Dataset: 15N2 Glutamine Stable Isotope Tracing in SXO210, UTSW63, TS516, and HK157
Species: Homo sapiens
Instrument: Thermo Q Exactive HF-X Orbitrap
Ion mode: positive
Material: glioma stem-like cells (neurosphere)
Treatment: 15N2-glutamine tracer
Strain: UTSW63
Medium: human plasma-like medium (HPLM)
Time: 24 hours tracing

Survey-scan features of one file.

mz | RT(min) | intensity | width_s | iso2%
163.017 | 14.40 | 8.0e4 | 57 | -
122.106 | 14.40 | 6.8e4 | 9 | -
169.133 | 14.40 | 3.5e4 | 22 | -
122.074 | 14.40 | 3.2e4 | 21 | -
120.065 | 14.40 | 3.0e4 | 12 | -
335.944 | 14.42 | 2.1e5 | 126 | -
227.060 | 14.42 | 1.3e5 | 70 | -
221.016 | 14.42 | 1.1e5 | 113 | -
122.084 | 14.42 | 7.6e4 | 8 | -
222.083 | 14.42 | 6.9e4 | 13 | -
393.907 | 14.42 | 4.1e4 | 35 | -
339.969 | 14.42 | 3.9e4 | 12 | -
352.936 | 14.42 | 3.6e4 | 13 | -
194.997 | 14.42 | 3.4e4 | 61 | -
445.135 | 14.42 | 2.2e4 | 8 | -
138.054 | 14.42 | 2.0e4 | 8 | -
210.079 | 14.44 | 1.7e5 | 172 | -
310.200 | 14.44 | 5.3e4 | 35 | -
403.178 | 14.44 | 5.2e4 | 15 | -
316.954 | 14.44 | 3.6e4 | 8 | -
473.899 | 14.44 | 3.0e4 | 33 | -
85.028 | 14.44 | 2.9e4 | 8 | -
356.068 | 14.44 | 2.8e4 | 12 | -
319.930 | 14.44 | 2.6e4 | 9 | -
168.945 | 14.44 | 2.4e4 | 6 | -
372.099 | 14.46 | 6.3e4 | 22 | -
185.050 | 14.46 | 5.4e4 | 16 | -
322.076 | 14.46 | 3.3e4 | 13 | -
143.106 | 14.46 | 2.9e4 | 11 | -
300.940 | 14.46 | 2.4e4 | 13 | -
164.091 | 14.46 | 2.4e4 | 8 | -
120.023 | 14.46 | 2.3e4 | 21 | -
239.094 | 14.48 | 2.2e5 | 274 | -
393.946 | 14.48 | 2.2e5 | 121 | -
369.120 | 14.48 | 1.3e5 | 103 | -
213.097 | 14.48 | 8.5e4 | 13 | -
359.027 | 14.48 | 7.7e4 | 39 | -
207.017 | 14.48 | 6.8e4 | 93 | -
144.065 | 14.48 | 6.5e4 | 26 | -
77.071 | 14.48 | 4.2e4 | 13 | -
432.084 | 14.48 | 3.4e4 | 10 | -
157.133 | 14.48 | 2.8e4 | 50 | -
454.867 | 14.48 | 2.1e4 | 9 | -
107.085 | 14.48 | 2.0e4 | 10 | -
98.071 | 14.55 | 1.1e5 | 8 | -
124.087 | 14.67 | 9.0e4 | 11 | -
81.044 | 14.73 | 1.6e5 | 5 | -
139.111 | 14.75 | 1.4e5 | 10 | -
209.011 | 14.75 | 6.9e4 | 11 | -
153.127 | 14.75 | 2.2e4 | 12 | -
221.090 | 14.75 | 2.0e4 | 11 | -
133.085 | 14.77 | 2.3e4 | 11 | -
73.047 | 14.79 | 4.4e4 | 10 | -
149.023 | 14.79 | 3.3e4 | 10 | -
224.831 | 14.79 | 2.2e4 | 11 | -
207.031 | 14.81 | 2.0e5 | 11 | 7
149.044 | 14.81 | 1.9e5 | 13 | 6
84.081 | 14.81 | 1.2e5 | 11 | -
212.094 | 14.81 | 1.1e5 | 13 | -
446.118 | 14.81 | 1.1e5 | 12 | -
281.050 | 14.81 | 1.0e5 | 13 | -
297.081 | 14.81 | 4.8e4 | 12 | -
163.017 | 14.81 | 4.2e4 | 13 | -
121.101 | 14.81 | 3.7e4 | 11 | -
147.065 | 14.81 | 2.9e4 | 12 | -
312.137 | 14.81 | 2.6e4 | 12 | -
375.093 | 14.81 | 2.2e4 | 11 | -
73.065 | 14.81 | 2.2e4 | 11 | -
205.028 | 14.81 | 2.2e4 | 11 | -
250.050 | 14.83 | 3.6e4 | 8 | -
74.060 | 14.83 | 3.5e4 | 11 | -
330.156 | 14.83 | 3.4e4 | 8 | -
198.096 | 14.83 | 3.3e4 | 11 | -
73.047 | 14.83 | 3.0e4 | 7 | -
132.083 | 14.83 | 2.9e4 | 11 | -
341.017 | 14.83 | 2.4e4 | 10 | -
145.007 | 14.83 | 2.3e4 | 6 | -
136.021 | 14.83 | 2.2e4 | 13 | -
132.076 | 14.91 | 3.3e4 | 7 | -
81.045 | 14.97 | 2.3e4 | 5 | -
73.047 | 14.99 | 1.3e5 | 9 | -
133.085 | 14.99 | 2.6e4 | 6 | -
221.094 | 15.07 | 3.1e4 | 9 | -
329.164 | 15.07 | 2.9e4 | 15 | -
238.114 | 15.09 | 2.9e4 | 8 | -
198.984 | 15.09 | 2.9e4 | 9 | -
297.106 | 15.09 | 2.5e4 | 14 | -
250.055 | 15.09 | 2.2e4 | 18 | -
224.830 | 15.11 | 5.7e4 | 13 | -
241.097 | 15.11 | 2.3e4 | 19 | -
73.047 | 15.13 | 1.6e5 | 8 | -
87.080 | 15.13 | 3.7e4 | 7 | -
82.026 | 15.13 | 2.0e4 | 11 | -
121.007 | 15.15 | 2.1e4 | 12 | -
282.054 | 15.21 | 2.5e4 | 15 | -
312.137 | 15.23 | 7.3e4 | 12 | -
113.096 | 15.25 | 2.3e4 | 16 | -
224.066 | 15.25 | 2.3e4 | 14 | -
221.023 | 15.27 | 7.6e4 | 9 | -
123.079 | 15.27 | 7.1e4 | 8 | -
85.039 | 15.27 | 5.2e4 | 13 | -
115.111 | 15.27 | 2.6e4 | 8 | -
113.059 | 15.27 | 2.1e4 | 9 | -
221.077 | 15.29 | 7.5e4 | 18 | -
100.063 | 15.29 | 5.2e4 | 5 | -
111.080 | 15.29 | 2.9e4 | 14 | -
220.029 | 15.29 | 2.9e4 | 14 | -
348.069 | 15.29 | 2.3e4 | 20 | -
97.101 | 15.29 | 2.1e4 | 6 | -
123.084 | 15.30 | 3.5e4 | 14 | -
80.049 | 15.30 | 2.5e4 | 8 | -
102.055 | 15.32 | 3.6e4 | 10 | -
222.995 | 15.32 | 2.4e4 | 8 | -
133.085 | 15.34 | 7.2e4 | 12 | -
146.003 | 15.34 | 2.4e4 | 8 | -
88.021 | 15.34 | 2.0e4 | 14 | -
357.073 | 15.36 | 3.0e4 | 15 | -
107.060 | 15.36 | 2.3e4 | 21 | -
127.039 | 15.36 | 2.1e4 | 14 | -
98.071 | 15.40 | 2.0e5 | 15 | -
73.047 | 15.40 | 1.1e5 | 13 | -
132.065 | 15.40 | 3.1e4 | 13 | -
135.116 | 15.40 | 2.0e4 | 10 | -
121.101 | 15.42 | 1.4e5 | 20 | -
330.157 | 15.42 | 7.8e4 | 24 | -
266.998 | 15.42 | 5.6e4 | 21 | -
237.115 | 15.44 | 2.5e5 | 13 | -
208.031 | 15.44 | 2.3e5 | 12 | -
283.047 | 15.44 | 1.8e5 | 12 | -
240.097 | 15.44 | 1.6e5 | 7 | -
101.059 | 15.44 | 1.3e5 | 21 | -
329.159 | 15.44 | 1.1e5 | 21 | -
132.083 | 15.44 | 1.1e5 | 19 | -
375.093 | 15.44 | 1.0e5 | 14 | -
150.044 | 15.44 | 8.3e4 | 12 | -
405.179 | 15.44 | 7.7e4 | 13 | -
99.044 | 15.44 | 5.6e4 | 6 | -
373.114 | 15.44 | 5.5e4 | 12 | -
144.065 | 15.44 | 5.1e4 | 12 | -
91.057 | 15.44 | 4.2e4 | 7 | -
225.077 | 15.44 | 4.1e4 | 6 | -
103.086 | 15.44 | 4.0e4 | 15 | -
73.047 | 15.46 | 2.0e5 | 10 | -
312.132 | 15.46 | 1.9e5 | 17 | -
388.126 | 15.46 | 1.7e5 | 22 | -
313.130 | 15.46 | 1.6e5 | 23 | -
90.073 | 15.46 | 1.3e5 | 24 | -
93.070 | 15.46 | 1.1e5 | 13 | -
187.029 | 15.46 | 9.0e4 | 8 | -
145.018 | 15.46 | 6.7e4 | 8 | -
127.111 | 15.46 | 6.5e4 | 21 | -
99.080 | 15.46 | 5.2e4 | 23 | -
211.008 | 15.46 | 4.8e4 | 8 | -
387.156 | 15.46 | 4.2e4 | 9 | -
171.137 | 15.46 | 4.1e4 | 17 | -
163.029 | 15.46 | 4.1e4 | 17 | -
191.038 | 15.46 | 4.0e4 | 14 | -
157.122 | 15.46 | 4.0e4 | 14 | -
127.075 | 15.46 | 3.9e4 | 12 | -
92.774 | 15.46 | 3.3e4 | 10 | -
145.049 | 15.46 | 3.1e4 | 12 | -
130.049 | 15.48 | 2.4e5 | 15 | -
143.106 | 15.48 | 2.1e5 | 13 | -
224.830 | 15.48 | 1.7e5 | 6 | -
314.112 | 15.48 | 9.1e4 | 9 | -
73.065 | 15.48 | 7.9e4 | 14 | -
118.068 | 15.48 | 7.5e4 | 12 | -
74.096 | 15.48 | 7.0e4 | 14 | -
206.102 | 15.48 | 6.6e4 | 7 | -
238.110 | 15.48 | 6.2e4 | 19 | -
102.997 | 15.48 | 5.4e4 | 9 | -
210.990 | 15.48 | 5.1e4 | 15 | -
107.085 | 15.48 | 5.1e4 | 10 | -
115.036 | 15.48 | 4.6e4 | 15 | -
466.138 | 15.48 | 4.5e4 | 12 | -
116.107 | 15.48 | 4.0e4 | 10 | -
161.095 | 15.48 | 3.9e4 | 19 | -
299.078 | 15.48 | 3.6e4 | 12 | -
187.125 | 15.48 | 3.2e4 | 13 | -
341.016 | 15.50 | 3.0e5 | 12 | 18
102.091 | 15.50 | 2.9e5 | 14 | -
241.091 | 15.50 | 2.4e5 | 12 | -
297.081 | 15.50 | 2.3e5 | 14 | -
164.091 | 15.50 | 2.2e5 | 12 | -
198.096 | 15.50 | 2.0e5 | 20 | -
91.054 | 15.50 | 1.9e5 | 10 | -
74.060 | 15.50 | 1.6e5 | 14 | -
221.077 | 15.50 | 1.3e5 | 14 | -
79.054 | 15.50 | 1.2e5 | 14 | -
221.145 | 15.50 | 1.2e5 | 14 | -
83.060 | 15.50 | 1.1e5 | 31 | -
83.049 | 15.50 | 8.5e4 | 10 | -
109.101 | 15.50 | 8.5e4 | 13 | -
210.010 | 15.50 | 7.2e4 | 10 | -
262.110 | 15.50 | 7.1e4 | 10 | -
94.929 | 15.50 | 7.0e4 | 10 | -
121.064 | 15.50 | 6.9e4 | 12 | -
210.133 | 15.50 | 6.9e4 | 10 | -
184.073 | 15.50 | 6.8e4 | 9 | -
274.943 | 15.50 | 5.6e4 | 10 | -
167.055 | 15.50 | 5.6e4 | 21 | -
295.196 | 15.50 | 5.3e4 | 17 | -
86.042 | 15.50 | 5.3e4 | 9 | -
295.007 | 15.50 | 4.9e4 | 12 | -
222.984 | 15.50 | 4.8e4 | 9 | -
190.071 | 15.50 | 4.8e4 | 8 | -
406.172 | 15.50 | 4.6e4 | 9 | -
350.014 | 15.50 | 4.5e4 | 8 | -
155.106 | 15.50 | 3.9e4 | 16 | -
282.049 | 15.52 | 2.7e5 | 10 | -
136.061 | 15.52 | 2.2e5 | 12 | -
374.096 | 15.52 | 2.0e5 | 21 | -
224.062 | 15.52 | 1.9e5 | 12 | -
249.058 | 15.52 | 1.4e5 | 10 | -
136.021 | 15.52 | 1.4e5 | 9 | -
98.975 | 15.52 | 1.3e5 | 6 | -
359.027 | 15.52 | 1.0e5 | 12 | -
153.127 | 15.52 | 1.0e5 | 15 | -
175.118 | 15.52 | 8.9e4 | 10 | -
124.024 | 15.52 | 7.8e4 | 10 | -
170.128 | 15.52 | 7.8e4 | 8 | -
199.180 | 15.52 | 6.1e4 | 10 | -
276.907 | 15.52 | 5.7e4 | 6 | -
299.095 | 15.52 | 5.3e4 | 10 | -
129.091 | 15.52 | 5.1e4 | 15 | -
298.081 | 15.52 | 4.3e4 | 17 | -
295.010 | 15.52 | 4.1e4 | 12 | -
111.055 | 15.52 | 3.7e4 | 9 | -
77.578 | 15.52 | 3.3e4 | 18 | -
77.623 | 15.52 | 3.1e4 | 22 | -
234.076 | 15.54 | 2.6e5 | 7 | -
205.028 | 15.54 | 2.3e5 | 14 | -
84.044 | 15.54 | 1.8e5 | 12 | -
315.079 | 15.54 | 1.8e5 | 7 | -
227.021 | 15.54 | 1.8e5 | 13 | -
73.065 | 15.54 | 1.8e5 | 19 | -
210.079 | 15.54 | 1.7e5 | 9 | -
318.937 | 15.54 | 1.6e5 | 6 | -
224.832 | 15.54 | 1.5e5 | 7 | -
170.096 | 15.54 | 1.1e5 | 8 | -
86.060 | 15.54 | 1.0e5 | 9 | -
116.070 | 15.54 | 8.9e4 | 12 | -
368.894 | 15.54 | 7.9e4 | 5 | -
308.090 | 15.54 | 7.8e4 | 10 | -
99.055 | 15.54 | 7.7e4 | 9 | -
256.932 | 15.54 | 7.4e4 | 6 | -
300.859 | 15.54 | 6.9e4 | 13 | -
97.064 | 15.54 | 5.4e4 | 13 | -
97.028 | 15.54 | 4.5e4 | 6 | -
95.085 | 15.56 | 2.4e5 | 22 | -
374.902 | 15.56 | 1.8e5 | 7 | -
187.037 | 15.56 | 1.5e5 | 9 | -
78.955 | 15.56 | 1.1e5 | 5 | -
179.990 | 15.56 | 1.1e5 | 9 | -
351.936 | 15.56 | 1.1e5 | 8 | -
202.068 | 15.56 | 1.0e5 | 6 | -
275.923 | 15.56 | 1.0e5 | 8 | -
155.990 | 15.56 | 1.0e5 | 9 | -
322.077 | 15.56 | 8.5e4 | 9 | -
145.122 | 15.56 | 8.3e4 | 12 | -
300.060 | 15.56 | 8.3e4 | 9 | -
90.055 | 15.56 | 7.9e4 | 10 | -
95.060 | 15.56 | 7.7e4 | 9 | -
317.933 | 15.56 | 6.9e4 | 7 | -
140.001 | 15.56 | 6.8e4 | 6 | -
218.042 | 15.56 | 6.8e4 | 7 | -
194.117 | 15.56 | 5.7e4 | 10 | -
258.951 | 15.56 | 5.7e4 | 8 | -
301.057 | 15.56 | 5.3e4 | 13 | -
